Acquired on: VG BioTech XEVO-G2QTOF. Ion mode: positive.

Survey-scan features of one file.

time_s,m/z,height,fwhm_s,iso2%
133,141.960,5.0e2,2,-
134,211.081,5.1e2,2,-
134,289.074,6.2e2,0,-
134,129.037,5.0e2,3,-
134,158.002,2.8e2,1,-
135,110.020,3.5e2,2,-
135,139.040,4.5e2,0,-
135,210.072,3.0e2,1,-
135,128.950,2.7e2,1,-
135,158.005,4.9e2,2,-
135,209.046,3.4e2,1,-
135,522.048,2.7e2,2,-
136,287.055,2.8e2,1,-
136,507.091,2.8e2,2,-
136,290.076,6.5e2,2,-
136,130.968,3.8e2,2,-
136,139.039,5.3e2,2,-
137,433.114,3.6e2,2,-
137,291.089,6.0e2,1,-
138,111.020,3.5e2,1,-
138,253.128,3.6e2,1,-
138,158.002,3.0e2,3,-
138,158.080,3.0e2,1,-
138,306.041,5.8e2,1,-
138,275.111,4.6e2,2,-
138,130.969,2.6e2,1,-
138,182.985,2.7e2,1,-
139,358.091,4.6e2,1,-
139,141.958,5.1e2,3,-
139,394.201,2.9e2,1,-
139,327.050,4.2e2,2,-
140,130.967,4.0e2,2,-
140,127.037,2.8e2,2,-
140,111.019,3.4e2,2,-
140,320.138,3.8e2,1,-
141,131.049,6.6e2,1,-
141,103.054,2.7e2,2,-
141,486.221,3.4e2,2,-
143,196.060,3.3e2,1,-
143,320.141,2.6e2,1,-
143,111.021,3.0e2,1,-
143,112.079,2.8e2,1,-
143,559.173,3.0e2,1,-
144,158.007,3.8e2,1,-
144,167.086,3.4e2,1,-
144,140.070,2.8e2,2,-
144,320.138,4.2e2,1,-
145,162.055,4.5e2,2,-
145,320.133,5.1e2,1,-
145,359.090,2.8e2,1,-
146,161.061,3.1e2,1,-
146,161.065,2.8e2,2,-
146,342.120,3.1e2,2,-
146,279.094,3.0e2,0,-
146,178.089,5.2e2,2,-
147,240.053,5.6e2,1,-
147,109.027,2.6e2,2,-
147,227.102,3.1e2,2,-
147,389.042,2.9e2,2,-
148,240.050,4.0e2,2,-
148,317.084,2.9e2,1,-
148,186.960,5.5e2,1,-
148,225.083,2.7e2,1,-
149,110.019,3.1e2,3,-
149,202.109,2.7e2,2,-
149,111.020,5.0e2,1,-
150,305.104,2.7e2,1,-
150,141.960,4.2e2,1,-
150,128.950,2.7e2,6,-
150,158.004,4.1e2,4,-
150,186.959,4.4e2,1,-
151,141.957,3.3e2,2,-
151,171.994,2.6e2,0,-
151,171.149,2.6e2,1,-
151,182.984,2.7e2,2,-
152,186.957,5.3e2,1,-
152,110.019,4.2e2,1,-
152,319.130,4.5e2,2,-
153,141.961,3.4e2,1,-
153,355.118,2.8e2,1,-
154,111.020,4.8e2,2,-
154,158.004,3.3e2,2,-
154,141.959,3.6e2,2,-
154,199.061,3.9e2,2,-
154,125.024,4.1e2,3,-
154,207.065,3.5e2,2,-
154,141.962,2.8e2,1,-
155,238.091,3.5e2,1,-
156,141.959,3.8e2,2,-
156,393.103,2.9e2,1,-
157,110.020,4.3e2,2,-
157,111.017,2.6e2,1,-
158,158.003,4.3e2,1,-
158,238.090,4.3e2,1,-
158,186.957,6.1e2,3,-
158,130.967,4.0e2,5,-
159,158.005,3.4e2,1,-
160,158.001,3.4e2,2,-
160,182.986,2.8e2,3,-
160,335.109,3.0e2,1,-
